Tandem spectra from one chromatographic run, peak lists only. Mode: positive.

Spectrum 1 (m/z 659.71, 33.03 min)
     peak_mz        Abund
=========================
      391.15          100
      611.72           70
      392.20           57
      559.49           52
      613.63           51
      635.18           40
      378.46           32
      427.35           30
      612.77           30
      590.10           29
      495.54           28
      521.52           28
      615.68           28
      413.40           27

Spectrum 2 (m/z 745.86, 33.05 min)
     peak_mz        Abund
=========================
      535.56          100
      554.80           89
      555.31           48
      536.53           25
      547.81           23
      603.60           23
      736.88           22
      737.43           20
      604.60           19
      548.31           17
      738.04           15
      555.81           13
      545.85           11
      546.22           11

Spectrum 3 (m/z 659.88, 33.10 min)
     peak_mz        Abund
=========================
      391.20          100
      635.27           29
      641.22           19
      427.28           15
      507.45           13
      559.38           13
      376.38           11
      611.78           10
      635.87           10
      517.42           10
      378.46           10
      614.52           10
      413.35            9
      643.38            9

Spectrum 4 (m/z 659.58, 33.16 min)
     peak_mz        Abund
=========================
      391.20          100
      635.66           86
      427.24           67
      634.85           56
      612.82           46
      634.29           42
      428.20           34
      578.26           31
      559.53           30
      637.26           30
      376.28           30
      649.13           27
      527.86           26
      608.26           26

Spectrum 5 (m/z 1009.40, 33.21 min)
     peak_mz        Abund
=========================
      685.47          100
      671.49           80
      990.76           67
      991.75           40
      686.51           32
      441.32           30
      657.48           26
      672.46           26
      653.52           18
      554.42           16
      568.40           15
      895.72           14
      667.49           14
      877.67           13

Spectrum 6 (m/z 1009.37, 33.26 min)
     peak_mz        Abund
=========================
      685.49          100
      671.50           76
      990.80           75
      991.77           38
      686.47           28
      672.45           26
      441.31           25
      657.50           22
      667.54           18
      877.60           13
      653.47           12
      554.42            9
      992.79            9
      909.77            9

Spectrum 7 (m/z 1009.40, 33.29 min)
     peak_mz        Abund
=========================
      685.51          100
      671.48           89
      990.79           82
      991.78           49
      686.52           33
      672.48           32
      657.45           25
      667.55           21
      441.33           20
      568.46           17
      877.67           16
      895.67           15
      554.36           12
      972.78           11

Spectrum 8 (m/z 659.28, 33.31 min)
     peak_mz        Abund
=========================
      391.21          100
      635.27           53
      427.34           52
      428.18           43
      612.30           38
      640.45           31
      560.35           29
      540.32           29
      611.66           27
      533.88           24
      615.44           23
      423.15           22
      436.76           21
      641.74           21

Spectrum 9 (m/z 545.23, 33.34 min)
     peak_mz        Abund
=========================
      535.81          100
      536.30           49
      523.83           24
      536.84           18
      534.83           15
      501.76           14
      524.26           13
      499.29           12
      475.26           12
      465.76           11
      487.25            9
      464.76            9
      543.26            8
      427.38            8

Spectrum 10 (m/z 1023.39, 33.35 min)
     peak_mz        Abund
=========================
      685.50          100
     1004.83           39
      686.47           36
      671.55           22
      441.33           20
      667.52           19
     1005.78           18
      909.73           13
      554.41           10
      681.56            8
      891.71            8
      442.30            7
      863.67            7
      582.46            7

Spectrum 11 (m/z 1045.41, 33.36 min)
     peak_mz        Abund
=========================
      800.59          100
      707.48           80
      463.32           75
      594.42           45
      931.71           38
      391.33           36
      728.59           25
      801.52           24
      481.33           23
      708.55           23
      972.84           23
     1026.78           17
      693.54           16
      657.51           15

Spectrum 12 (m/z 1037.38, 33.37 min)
     peak_mz        Abund
=========================
      685.54          100
     1018.80           32
      686.49           23
     1019.80           17
      441.30           16
      667.52           14
      905.72           10
      554.40           10
     1020.79            8
      695.56            7
      923.72            7
      536.38            6
      668.52            5
      677.59            5

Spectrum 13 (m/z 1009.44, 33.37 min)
     peak_mz        Abund
=========================
      685.52          100
      671.51           95
      990.78           80
      991.73           34
      672.48           33
      686.53           30
      441.32           30
      657.47           24
      877.67           22
      667.48           21
      992.73           16
      895.68           13
      653.45           12
      554.42           12

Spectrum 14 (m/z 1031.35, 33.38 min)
     peak_mz        Abund
=========================
      800.59          100
      463.32           99
      786.54           82
      693.51           69
      594.38           61
      707.53           60
      391.32           58
      958.80           39
      801.58           36
      917.72           34
      931.67           32
      714.57           31
      481.39           30
      932.69           28

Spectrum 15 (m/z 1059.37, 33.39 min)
     peak_mz        Abund
=========================
      814.65          100
      707.51           88
      463.31           68
      594.37           42
      742.64           40
      391.32           38
      945.76           33
      815.65           33
      481.34           32
      708.49           24
      743.64           20
      986.83           17
      464.34           16
      946.78           15

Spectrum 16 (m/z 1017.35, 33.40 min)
     peak_mz        Abund
=========================
      786.57          100
      679.48           48
      693.54           45
      917.73           41
      463.32           37
      714.58           31
      449.27           29
      391.35           26
      918.70           24
      944.84           22
      787.57           22
      580.40           21
      377.32           19
      998.74           18

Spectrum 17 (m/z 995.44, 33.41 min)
     peak_mz        Abund
=========================
      657.47          100
      671.50           99
      976.76           88
      643.50           44
      977.75           41
      658.47           39
      672.48           26
      667.56           24
      639.54           20
      895.66           19
      764.58           17
      653.52           15
      441.29           15
      568.52           14

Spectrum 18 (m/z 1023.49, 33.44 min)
     peak_mz        Abund
=========================
      685.51          100
     1004.79           44
      686.49           33
     1005.80           23
      671.54           18
      441.32           16
      891.71           14
      909.72           10
      582.50           10
      667.52           10
      554.44           10
      892.66            7
     1006.79            7
      863.69            6

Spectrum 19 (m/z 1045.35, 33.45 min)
     peak_mz        Abund
=========================
      800.57          100
      707.50           95
      463.33           89
      391.30           47
      594.39           45
      801.56           44
      931.70           41
      728.59           37
      708.51           27
      481.34           27
      972.76           22
      729.58           21
      693.48           19
      973.77           18

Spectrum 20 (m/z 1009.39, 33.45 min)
     peak_mz        Abund
=========================
      671.50          100
      685.47           66
      990.76           60
      991.75           27
      657.48           25
      672.46           24
      441.33           23
      686.52           21
      877.67           17
      895.70           15
      653.55           13
      972.79           12
      554.43           11
      780.57           11

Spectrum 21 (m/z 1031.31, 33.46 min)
     peak_mz        Abund
=========================
      463.31          100
      800.56           83
      786.55           70
      693.50           63
      391.32           56
      594.41           55
      707.49           50
      917.70           39
      958.81           33
      931.70           32
      481.36           29
      787.53           28
      714.55           27
      449.27           27

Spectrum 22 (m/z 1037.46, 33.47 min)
     peak_mz        Abund
=========================
      685.51          100
     1018.81           40
      686.49           33
     1019.79           20
      667.49           15
      441.34           13
      905.71           11
      923.77           11
      554.41           11
     1020.71            9
      924.74            8
      685.79            7
      695.59            7
      808.72            7

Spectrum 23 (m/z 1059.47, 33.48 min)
     peak_mz        Abund
=========================
      814.63          100
      707.52           91
      463.32           78
      594.38           43
      391.31           38
      742.62           36
      945.73           35
      815.66           32
      708.54           21
      481.36           21
      986.82           21
      464.30           20
      743.65           16
      832.62           16

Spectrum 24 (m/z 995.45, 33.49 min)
     peak_mz        Abund
=========================
      671.47          100
      657.47           97
      976.80           97
      643.43           41
      977.74           39
      895.67           25
      672.45           25
      427.28           23
      667.53           22
      658.43           20
      441.35           19
      958.69           17
      568.45           16
      896.68           16

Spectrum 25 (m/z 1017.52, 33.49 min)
     peak_mz        Abund
=========================
      786.58          100
      679.48           60
      693.49           47
      917.69           44
      463.34           39
      449.31           39
      714.58           37
      944.78           31
      787.56           31
      665.46           27
      580.43           26
      391.36           26
      918.71           25
      594.39           24

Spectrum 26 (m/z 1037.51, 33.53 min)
     peak_mz        Abund
=========================
      685.50          100
      686.49           34
     1018.83           31
     1019.82           22
      667.54           16
      905.69           10
      923.78           10
      441.26            9
      554.43            9
     1020.81            8
      596.47            7
      695.56            7
      677.51            6
      877.76            6

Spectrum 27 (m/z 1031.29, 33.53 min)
     peak_mz        Abund
=========================
      463.31          100
      800.56           84
      693.52           73
      786.54           68
      594.43           54
      391.34           53
      707.50           47
      958.80           33
      801.59           31
      787.60           31
      932.76           30
      917.67           30
      481.28           29
      728.58           28

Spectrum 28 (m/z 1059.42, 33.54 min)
     peak_mz        Abund
=========================
      814.61          100
      707.52           96
      463.33           68
      594.40           41
      391.34           40
      815.56           36
      945.67           34
      742.60           33
      708.50           25
      986.83           23
      481.32           22
      946.68           22
      464.31           19
     1040.81           15

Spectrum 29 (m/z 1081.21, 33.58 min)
     peak_mz        Abund
=========================
     1062.83          100
     1063.78           46
      738.59           43
     1044.82           40
      711.52           33
     1064.77           29
     1045.84           22
      698.60           17
      729.54           14
      739.58           13
      712.51           10
      699.60           10
     1066.82            9
     1067.76            8

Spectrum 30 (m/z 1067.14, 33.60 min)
     peak_mz        Abund
=========================
     1048.82          100
     1049.75           54
     1030.79           40
      724.58           31
      711.47           29
     1031.77           25
     1050.73           17
      684.59           15
      729.50           14
      725.56           13
      712.51           13
      685.59            9
      498.31            8
      822.60            7

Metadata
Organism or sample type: Actinobacteria
Instrument: amaZon ETD
Preparation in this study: 1 L cultures in IPS-2 medium extracted with EtOAc or BuOH; 100 ug analysed by LC-MS/MS on amaZon ETD ion trap.
Method: amaZon ETD ion trap
Medium: IPS-2
Strain: CNX657
Extract: butanol
Dataset: actinomycete CNQ796, CNQ027, CNP993, CNP994, CNT335, CNX449, CNX657 extracts
MassIVE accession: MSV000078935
